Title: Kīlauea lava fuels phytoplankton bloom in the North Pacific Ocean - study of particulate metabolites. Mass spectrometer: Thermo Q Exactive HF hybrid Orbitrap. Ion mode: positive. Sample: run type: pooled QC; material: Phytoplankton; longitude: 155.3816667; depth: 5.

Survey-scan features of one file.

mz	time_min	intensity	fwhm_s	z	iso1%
306.7658	0.73	3.3e5	6	-	-
644.5316	0.73	3.3e5	2	-	-
252.8369	0.73	3.3e5	4	-	-
484.6357	0.73	3.3e5	4	-	-
482.6387	0.73	3.2e5	3	-	-
704.4869	0.73	3.1e5	2	-	-
291.8305	0.73	3.0e5	5	-	-
219.8914	0.73	3.0e5	5	-	-
700.4931	0.73	2.9e5	3	-	-
231.8748	0.73	2.9e5	6	-	-
582.5787	0.73	2.8e5	3	-	-
588.5697	0.73	2.8e5	2	-	-
544.5909	0.73	2.7e5	2	-	-
338.7781	0.73	2.4e5	4	-	-
472.6526	0.73	2.3e5	4	-	-
428.6744	0.73	2.1e5	4	-	-
321.8460	0.73	2.1e5	4	-	-
224.8762	0.73	6.3e5	8	-	-
192.8453	0.73	3.4e5	6	-	-
310.7600	0.73	3.3e5	5	-	-
400.7492	0.73	3.3e5	3	-	-
702.4901	0.73	3.3e5	3	-	-
183.0339	0.73	3.1e5	5	-	-
119.0835	0.73	3.0e5	2	-	-
189.1234	0.73	3.0e5	6	-	-
252.8010	0.73	2.7e5	5	-	-
192.1230	0.73	2.5e5	3	-	-
178.8649	0.73	2.5e5	4	-	-
414.6938	0.73	2.3e5	4	-	-
254.8339	0.73	1.8e5	2	-	-
338.7965	0.74	6.6e5	9	-	-
336.8596	0.74	4.3e5	6	-	-
586.5728	0.74	3.9e5	3	-	-
190.8482	0.74	3.6e5	6	-	-
180.8944	0.74	3.5e5	9	-	-
267.0952	0.74	3.3e5	3	-	-
424.6803	0.74	3.2e5	4	-	-
192.8813	0.74	2.8e5	6	-	-
129.0227	0.74	2.7e5	7	-	-
342.7906	0.74	2.7e5	6	-	-
233.8718	0.74	2.7e5	7	-	-
356.7352	0.74	2.3e5	3	-	-
574.6256	0.74	2.3e5	4	-	-
115.0757	0.74	2.1e5	22	-	-
248.9526	0.74	1.9e5	5	-	-
294.8851	0.74	1.7e5	2	-	-
186.9563	0.74	5.0e5	4	-	-
138.9735	0.74	4.1e5	2	-	-
333.1293	0.74	4.0e5	3	-	-
366.7220	0.74	3.9e5	5	-	-
174.1126	0.74	3.8e5	3	-	-
394.8184	0.74	3.4e5	5	-	-
125.1304	0.74	3.1e5	2	-	-
177.9462	0.74	3.1e5	5	-	-
454.7140	0.74	2.9e5	3	-	-
175.9132	0.74	2.8e5	8	-	-
293.7857	0.74	2.8e5	4	-	-
231.9709	0.74	2.8e5	5	-	-
114.0777	0.74	2.7e5	2	-	-
514.6695	0.74	2.7e5	4	-	-
124.0871	0.74	2.7e5	3	-	-
229.1548	0.74	2.5e5	3	-	-
311.8172	0.74	1.9e5	4	-	-
522.6228	0.74	1.9e5	2	-	-
137.9876	0.74	1.8e5	2	-	-
289.8334	0.74	1.8e5	2	-	-
304.9138	0.74	1.7e5	5	-	-
330.7465	0.74	1.5e5	2	-	-
398.7522	0.75	5.3e5	9	-	-
268.8722	0.75	5.0e5	8	-	-
191.0737	0.75	3.5e5	3	-	-
444.7455	0.75	2.9e5	3	-	-
368.7187	0.75	2.7e5	5	-	-
270.8693	0.75	2.3e5	8	-	-
364.7250	0.75	2.0e5	3	-	-
328.7494	0.75	1.9e5	4	-	-
398.7341	0.75	1.8e5	3	-	-
384.7896	0.75	1.8e5	5	-	-
196.0040	0.75	1.8e5	2	-	-
103.0508	0.75	1.5e5	6	-	-
133.0319	0.75	8.8e5	3	-	-
102.0918	0.75	8.5e5	31	-	-
187.1078	0.75	8.4e5	2	-	-
340.7936	0.75	6.8e5	7	-	-
139.1428	0.75	5.5e5	3	-	-
149.0631	0.75	5.5e5	2	-	-
186.1126	0.75	5.2e5	6	-	-
278.9010	0.75	4.6e5	8	-	-
256.9841	0.75	4.0e5	6	-	-
99.0558	0.75	4.0e5	35	-	-
130.0864	0.75	3.7e5	3	-	-
158.1037	0.75	3.6e5	2	-	-
129.0912	0.75	3.0e5	12	-	-
119.9877	0.75	3.0e5	5	-	-
143.1067	0.75	2.8e5	18	-	-
99.9803	0.75	2.4e5	5	-	-
93.0219	0.75	2.2e5	5	-	-
137.9982	0.75	2.2e5	6	-	-
108.0448	0.75	2.0e5	13	-	-
94.0059	0.75	2.0e5	9	-	-
215.0163	0.76	7.4e5	2	-	-
158.0813	0.76	5.0e5	3	-	-
246.9551	0.76	5.0e5	10	-	-
223.0635	0.76	4.8e5	5	-	-
236.9982	0.76	4.3e5	1	-	-
185.0922	0.76	2.8e5	2	-	-
195.0765	0.76	2.6e5	1	-	-
326.8308	0.76	1.9e5	6	-	-
386.7865	0.76	1.8e5	6	-	-
340.7753	0.76	1.7e5	2	-	-
180.0730	0.76	5.8e5	11	-	-
348.0706	0.76	5.5e5	2	-	-
291.1052	0.76	4.9e5	3	-	-
454.9785	0.76	4.5e5	2	-	-
370.0527	0.76	4.5e5	2	-	-
118.1229	0.76	4.4e5	2	-	-
229.0428	0.76	4.2e5	2	-	-
142.0073	0.76	4.0e5	7	-	-
189.9591	0.76	3.7e5	8	-	-
260.9357	0.76	3.3e5	6	-	-
270.9645	0.76	2.9e5	7	-	-
392.0345	0.76	2.3e5	2	-	-
273.0946	0.76	2.3e5	2	-	-
290.1428	0.76	1.7e5	3	-	-
142.0097	0.76	1.3e5	3	-	-
290.0613	0.77	4.1e5	2	-	-
160.0179	0.77	3.2e5	6	-	-
262.9328	0.77	2.3e5	7	-	-
127.0740	0.77	2.3e5	3	-	-
237.0315	0.77	1.8e5	1	-	-
255.9874	0.77	1.7e5	5	-	-
183.0364	0.77	1.4e5	5	-	-
154.0839	0.77	4.9e5	2	-	-
182.0674	0.77	4.4e5	5	-	-
102.5360	0.77	3.5e5	10	-	-
145.1084	0.77	2.6e5	2	-	-
262.0496	0.77	1.8e5	23	-	-
328.8279	0.77	1.8e5	5	-	-
332.8400	0.77	1.7e5	2	-	-
392.7959	0.77	1.6e5	2	-	-
320.8745	0.77	1.4e5	3	-	-
171.0992	0.77	1.4e5	6	-	-
198.0107	0.77	1.3e5	5	-	-
153.0772	0.78	6.8e5	2	-	-
166.0840	0.78	5.6e5	3	-	-
160.0370	0.78	5.5e5	3	-	-
165.0678	0.78	3.1e5	9	-	-
213.0360	0.78	2.6e5	4	-	-
156.9841	0.79	3.4e5	8	-	-
141.0659	0.79	6.9e5	3	-	-
94.0656	0.79	5.3e5	28	-	-
265.1315	0.79	2.7e5	3	-	-
156.1020	0.79	2.4e5	3	-	-
238.8532	0.79	1.3e5	4	-	-
122.0603	0.80	4.0e5	65	-	-
413.0148	0.80	2.0e5	3	-	-
294.8852	0.80	1.3e5	4	-	-
289.8334	0.80	1.1e5	2	-	-
284.8318	0.80	1.1e5	2	-	-
158.9811	0.80	1.1e5	6	-	-
369.0508	0.80	3.8e5	3	-	-
96.0449	0.80	1.2e5	285	-	-
193.9738	0.80	1.2e5	5	-	-
216.9397	0.80	1.1e5	4	-	-
251.9401	0.81	5.4e5	9	-	-
391.0327	0.81	3.1e5	4	-	-
129.0524	0.81	2.6e5	4	-	-
284.8498	0.81	1.7e5	8	-	-
364.8108	0.81	1.3e5	4	-	-
99.0809	0.81	1.1e5	40	-	-
297.9330	0.81	1.1e5	4	-	-
442.7483	0.81	8.9e4	2	-	-
228.9241	0.81	4.6e5	10	-	-
130.0977	0.81	2.6e5	3	-	-
306.8520	0.81	2.3e5	4	-	-
267.9177	0.81	2.1e5	8	-	-
226.8910	0.81	1.9e5	8	-	-
152.0456	0.81	1.4e5	4	-	-
174.0138	0.81	9.9e4	1	-	-
258.9807	0.81	8.9e4	2	-	-
148.0427	0.82	4.7e5	5	-	-
130.0500	0.82	3.4e5	2	-	-
166.9163	0.82	2.6e5	9	-	-
192.1596	0.82	1.2e5	2	-	-
244.9016	0.82	1.2e5	5	-	-
133.9681	0.82	1.1e5	6	-	-
183.9652	0.82	8.9e4	3	-	-
191.0541	0.82	4.1e5	4	-	-
168.1019	0.82	3.1e5	6	-	-
168.0880	0.82	3.0e5	2	-	-
284.8700	0.82	2.2e5	5	-	-
166.0533	0.82	2.1e5	4	-	-
271.1290	0.82	1.8e5	2	-	-
351.1165	0.82	1.3e5	2	-	-
179.0790	0.82	1.2e5	2	-	-
215.0891	0.82	1.1e5	2	-	-
229.9581	0.83	2.8e5	9	-	-
313.9106	0.83	1.3e5	5	-	-
170.4693	0.83	1.8e5	5	-	-
352.8449	0.83	1.4e5	5	-	-
